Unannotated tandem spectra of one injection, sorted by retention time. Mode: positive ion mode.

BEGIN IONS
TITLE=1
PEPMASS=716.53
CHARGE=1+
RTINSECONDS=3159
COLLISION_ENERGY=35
573.52 15
575.47 100
576.52 41
599.60 3
603.68 6
618.75 3
697.49 6
698.49 4
END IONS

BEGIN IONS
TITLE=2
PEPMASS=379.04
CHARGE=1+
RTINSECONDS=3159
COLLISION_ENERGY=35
310.01 100
311.12 14
312.09 27
END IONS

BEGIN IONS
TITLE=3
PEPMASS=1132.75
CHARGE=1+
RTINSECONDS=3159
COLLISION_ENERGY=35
1043.59 4
1101.44 100
1102.61 3
END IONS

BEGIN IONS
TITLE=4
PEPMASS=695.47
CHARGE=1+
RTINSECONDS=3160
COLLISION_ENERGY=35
317.29 4
595.49 22
596.63 23
597.51 100
598.67 30
END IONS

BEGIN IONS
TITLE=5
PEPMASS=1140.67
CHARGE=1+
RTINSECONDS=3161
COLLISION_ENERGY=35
1010.71 5
1053.67 4
1054.65 4
1081.58 100
1082.66 53
1083.63 20
1084.65 6
1121.61 38
1122.65 24
1123.73 8
END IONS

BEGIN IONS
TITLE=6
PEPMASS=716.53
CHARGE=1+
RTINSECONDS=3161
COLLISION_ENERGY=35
573.44 19
574.87 19
575.52 100
576.57 36
599.55 4
697.31 5
END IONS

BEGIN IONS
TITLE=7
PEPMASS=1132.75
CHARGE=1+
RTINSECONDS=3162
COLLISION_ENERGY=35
665.25 5
1043.45 4
1101.46 100
END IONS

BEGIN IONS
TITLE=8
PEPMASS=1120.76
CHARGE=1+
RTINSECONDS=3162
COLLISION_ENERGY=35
571.56 4
648.57 4
665.31 53
666.38 35
667.32 4
775.23 4
860.18 5
892.37 3
893.43 9
1007.80 4
1010.62 5
1011.56 3
1043.38 4
1044.44 25
1084.18 15
1084.80 16
1087.63 3
1088.63 3
1093.67 11
1094.92 10
1101.67 16
1102.53 100
1103.60 7
END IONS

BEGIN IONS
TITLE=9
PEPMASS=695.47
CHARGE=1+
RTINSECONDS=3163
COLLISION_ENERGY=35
595.49 24
596.60 23
597.54 100
598.57 29
677.46 4
END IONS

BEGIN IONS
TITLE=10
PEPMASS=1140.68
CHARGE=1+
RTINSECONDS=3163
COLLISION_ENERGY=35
1053.67 4
1081.62 100
1082.71 49
1083.65 25
1084.77 7
1121.65 39
1122.68 24
1123.76 10
END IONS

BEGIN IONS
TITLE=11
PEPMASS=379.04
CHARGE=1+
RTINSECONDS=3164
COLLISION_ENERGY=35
310.04 100
311.03 12
312.00 26
END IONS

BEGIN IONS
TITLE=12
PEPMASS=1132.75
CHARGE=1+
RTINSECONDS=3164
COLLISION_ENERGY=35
1043.89 4
1101.45 100
1102.35 3
END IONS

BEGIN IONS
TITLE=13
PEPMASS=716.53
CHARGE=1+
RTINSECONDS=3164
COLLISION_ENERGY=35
573.43 18
574.92 36
575.55 100
576.54 50
599.80 5
603.51 5
619.38 3
697.47 5
698.44 7
END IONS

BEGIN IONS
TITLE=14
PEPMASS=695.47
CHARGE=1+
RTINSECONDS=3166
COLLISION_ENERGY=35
317.33 3
595.58 26
596.72 33
597.53 100
598.52 30
663.23 3
677.46 6
END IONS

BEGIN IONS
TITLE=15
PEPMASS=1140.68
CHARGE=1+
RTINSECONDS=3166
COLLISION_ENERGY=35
1010.52 4
1053.72 4
1081.04 9
1081.69 100
1082.64 65
1083.67 22
1084.63 7
1111.62 3
1121.68 42
1122.70 24
1123.69 6
1124.74 5
END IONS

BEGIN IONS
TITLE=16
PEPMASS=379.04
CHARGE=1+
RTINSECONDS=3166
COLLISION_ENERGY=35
309.95 100
311.00 13
312.00 27
END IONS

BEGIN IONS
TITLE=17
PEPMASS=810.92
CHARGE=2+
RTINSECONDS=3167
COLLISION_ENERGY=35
308.26 4
439.28 4
456.29 4
658.38 4
666.12 42
667.02 4
680.00 94
681.00 23
681.97 7
722.41 19
723.28 16
727.59 10
728.44 4
736.36 100
737.09 99
738.12 6
788.09 24
788.83 14
793.81 22
794.54 4
994.53 7
995.53 4
1065.50 19
1066.57 9
1164.61 31
1165.60 15
1166.63 6
1221.79 19
1222.68 9
END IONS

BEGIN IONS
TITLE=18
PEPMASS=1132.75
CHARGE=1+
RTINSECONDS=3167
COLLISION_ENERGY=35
665.28 4
1043.32 4
1101.44 100
1102.53 7
END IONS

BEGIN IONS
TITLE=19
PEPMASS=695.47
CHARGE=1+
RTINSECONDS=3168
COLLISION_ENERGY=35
317.41 3
595.46 23
596.52 23
597.53 100
598.54 22
663.30 3
677.21 4
END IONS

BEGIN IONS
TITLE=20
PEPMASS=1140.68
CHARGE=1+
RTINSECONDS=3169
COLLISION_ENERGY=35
1010.54 5
1053.71 4
1054.74 3
1081.58 100
1082.63 56
1083.67 22
1084.77 5
1121.64 36
1122.73 19
1123.66 13
END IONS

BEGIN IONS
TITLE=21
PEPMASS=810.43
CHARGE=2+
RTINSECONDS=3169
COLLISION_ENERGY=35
665.95 9
666.76 6
679.90 37
680.51 40
681.40 3
682.02 4
722.66 21
723.54 5
727.69 4
736.65 100
737.55 23
788.21 20
789.12 3
793.07 7
994.53 6
1065.47 8
1066.66 5
1164.64 22
1165.65 13
1221.65 10
1222.68 7
END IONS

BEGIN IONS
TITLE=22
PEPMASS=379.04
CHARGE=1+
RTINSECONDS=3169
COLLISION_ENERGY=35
309.97 100
310.97 12
311.96 28
END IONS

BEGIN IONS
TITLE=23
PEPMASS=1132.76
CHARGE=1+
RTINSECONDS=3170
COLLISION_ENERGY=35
665.29 3
1101.49 100
1102.52 3
END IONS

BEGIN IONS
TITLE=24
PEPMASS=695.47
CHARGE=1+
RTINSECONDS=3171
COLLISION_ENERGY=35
317.41 4
595.54 17
596.69 24
597.58 100
598.56 23
663.40 4
677.60 4
END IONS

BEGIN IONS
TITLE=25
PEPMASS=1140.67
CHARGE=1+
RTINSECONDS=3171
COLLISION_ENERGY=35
1010.61 4
1053.80 4
1054.62 3
1081.59 100
1082.63 57
1083.64 23
1084.78 7
1121.63 38
1122.65 22
1123.64 8
END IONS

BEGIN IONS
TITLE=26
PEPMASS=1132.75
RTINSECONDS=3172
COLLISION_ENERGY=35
1043.49 5
1101.42 100
1102.45 5
END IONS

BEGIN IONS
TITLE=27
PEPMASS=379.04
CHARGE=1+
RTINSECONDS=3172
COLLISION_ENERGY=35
310.00 100
311.13 13
312.02 24
END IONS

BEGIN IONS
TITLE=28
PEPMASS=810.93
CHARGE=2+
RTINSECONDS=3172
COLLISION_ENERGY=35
290.21 3
377.90 4
379.28 4
421.17 4
538.40 4
609.42 4
666.08 26
667.12 8
680.17 85
681.06 18
722.38 15
723.21 12
723.96 4
727.72 6
736.35 100
737.13 84
738.03 7
780.59 4
788.16 18
788.99 4
793.03 15
793.90 8
994.51 4
995.49 4
1065.60 13
1066.61 5
1067.55 5
1164.58 25
1165.61 15
1166.65 6
1221.65 14
1222.78 10
1223.74 3
END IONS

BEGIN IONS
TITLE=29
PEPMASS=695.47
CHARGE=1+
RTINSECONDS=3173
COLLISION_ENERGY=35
317.30 5
595.57 23
596.76 23
597.54 100
598.53 33
663.27 5
677.73 3
END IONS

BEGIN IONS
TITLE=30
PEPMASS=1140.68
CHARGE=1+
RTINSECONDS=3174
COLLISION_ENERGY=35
1010.62 4
1053.59 4
1054.74 4
1081.62 100
1082.66 57
1083.66 22
1084.74 5
1111.65 3
1121.62 35
1122.72 22
1123.72 9
1124.76 3
END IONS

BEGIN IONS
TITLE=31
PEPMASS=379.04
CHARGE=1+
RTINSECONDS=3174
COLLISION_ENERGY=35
310.02 100
311.13 15
312.09 28
END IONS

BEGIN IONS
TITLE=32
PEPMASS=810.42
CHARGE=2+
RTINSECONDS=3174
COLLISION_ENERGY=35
308.22 4
379.10 4
538.40 4
665.99 7
666.69 4
671.48 3
679.79 31
680.52 37
681.36 5
713.53 3
722.52 16
723.85 4
727.92 5
728.57 4
736.58 100
737.61 17
788.18 13
789.07 5
793.27 9
794.27 6
1065.65 8
1066.69 4
1164.52 21
1165.57 13
1166.75 8
1221.56 11
1222.72 6
END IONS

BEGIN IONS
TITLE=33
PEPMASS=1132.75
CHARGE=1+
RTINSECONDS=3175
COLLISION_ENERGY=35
1043.46 8
1101.48 100
1102.59 6
END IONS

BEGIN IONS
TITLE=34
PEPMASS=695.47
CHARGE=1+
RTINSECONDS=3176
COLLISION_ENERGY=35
317.34 4
595.54 25
596.65 21
597.56 100
598.52 28
663.43 9
664.38 4
677.43 5
END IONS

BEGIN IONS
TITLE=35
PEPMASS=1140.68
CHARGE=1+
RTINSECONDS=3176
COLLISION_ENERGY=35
1010.59 4
1053.69 4
1081.58 100
1082.68 55
1083.68 17
1084.78 9
1121.64 31
1122.65 26
1123.73 8
END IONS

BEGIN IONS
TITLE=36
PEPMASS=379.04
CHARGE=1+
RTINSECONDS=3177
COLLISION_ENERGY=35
309.94 100
311.10 17
312.03 25
END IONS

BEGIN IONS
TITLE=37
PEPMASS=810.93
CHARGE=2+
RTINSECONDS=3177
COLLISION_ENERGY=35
377.77 4
379.49 3
665.99 15
667.17 3
680.13 52
681.24 6
722.68 12
727.83 6
736.65 100
737.55 17
787.86 6
788.61 9
793.43 7
994.51 4
1065.62 5
1066.66 5
1164.63 16
1165.61 8
1221.59 8
1222.65 6
END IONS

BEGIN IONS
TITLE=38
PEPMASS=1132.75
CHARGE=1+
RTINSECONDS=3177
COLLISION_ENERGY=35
1101.44 100
1102.31 6
END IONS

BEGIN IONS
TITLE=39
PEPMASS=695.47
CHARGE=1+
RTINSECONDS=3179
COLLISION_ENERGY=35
317.13 3
579.57 3
595.45 17
596.73 24
597.57 100
598.65 26
663.36 5
677.55 5
END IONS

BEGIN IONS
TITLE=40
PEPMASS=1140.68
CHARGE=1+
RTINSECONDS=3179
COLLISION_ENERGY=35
1010.69 3
1053.66 4
1081.65 100
1082.69 57
1083.64 18
1084.67 7
1112.64 3
1121.68 40
1122.65 20
1123.70 10
END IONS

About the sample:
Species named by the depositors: Glycine max
MS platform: LTQ-FT (Thermo Fisher Scientific)
Sample: cultivar: Tanbakuro; organism: Glycine max; tissue: green seed
Data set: Comparison of seed metabolites among soybean varieties
